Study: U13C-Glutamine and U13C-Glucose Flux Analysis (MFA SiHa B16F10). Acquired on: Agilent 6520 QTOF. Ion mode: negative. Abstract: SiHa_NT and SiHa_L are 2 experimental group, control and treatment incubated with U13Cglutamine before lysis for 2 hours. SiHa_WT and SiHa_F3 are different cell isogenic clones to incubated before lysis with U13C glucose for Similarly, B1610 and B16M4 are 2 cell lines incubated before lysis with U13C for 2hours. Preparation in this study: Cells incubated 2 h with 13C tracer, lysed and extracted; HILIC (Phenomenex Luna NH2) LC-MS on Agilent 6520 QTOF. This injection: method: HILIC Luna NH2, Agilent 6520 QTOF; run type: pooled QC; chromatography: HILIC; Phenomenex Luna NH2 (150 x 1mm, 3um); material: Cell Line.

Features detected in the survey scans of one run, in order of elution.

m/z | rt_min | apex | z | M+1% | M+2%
640.784 | 26.58 | 2.6e3 | - | - | -
512.795 | 26.58 | 2.1e3 | 1 | 35 | -
674.787 | 26.58 | 1.9e3 | - | - | -
450.785 | 26.58 | 1.8e3 | - | - | -
276.926 | 26.58 | 1.7e3 | - | - | -
598.820 | 26.58 | 1.7e3 | - | - | -
611.790 | 26.58 | 1.5e3 | - | - | -
521.847 | 26.58 | 1.3e3 | - | - | -
544.847 | 26.58 | 1.3e3 | - | - | -
882.745 | 26.58 | 1.2e3 | - | - | -
256.960 | 26.58 | 1.2e3 | - | - | -
450.830 | 26.58 | 1.2e3 | - | - | -
595.786 | 26.60 | 3.7e3 | - | - | -
655.795 | 26.60 | 3.3e3 | - | - | -
630.791 | 26.60 | 3.0e3 | - | - | -
537.807 | 26.60 | 2.9e3 | - | - | -
208.072 | 26.60 | 2.4e3 | - | - | -
786.761 | 26.60 | 1.9e3 | - | - | -
561.815 | 26.60 | 1.8e3 | - | - | -
742.757 | 26.60 | 1.6e3 | - | - | -
709.774 | 26.60 | 1.5e3 | - | - | -
717.761 | 26.60 | 1.4e3 | - | - | -
313.988 | 26.60 | 1.3e3 | - | - | -
632.788 | 26.60 | 1.3e3 | - | - | -
197.906 | 26.60 | 1.2e3 | - | - | -
314.884 | 26.62 | 3.3e3 | - | - | -
400.863 | 26.62 | 2.1e3 | - | - | -
254.956 | 26.62 | 1.3e3 | - | - | -
562.818 | 26.62 | 1.2e3 | - | - | -
763.766 | 26.62 | 1.1e3 | - | - | -
374.855 | 26.63 | 3.1e3 | - | - | -
332.885 | 26.63 | 2.6e3 | - | - | -
373.868 | 26.63 | 2.4e3 | - | - | -
838.745 | 26.63 | 2.2e3 | 1 | 83 | -
392.851 | 26.63 | 2.1e3 | - | - | -
629.773 | 26.63 | 1.2e3 | - | - | -
546.780 | 26.63 | 1.2e3 | - | - | -
716.761 | 26.65 | 2.2e3 | - | - | -
340.899 | 26.65 | 2.1e3 | - | - | -
175.959 | 26.65 | 2.0e3 | - | - | -
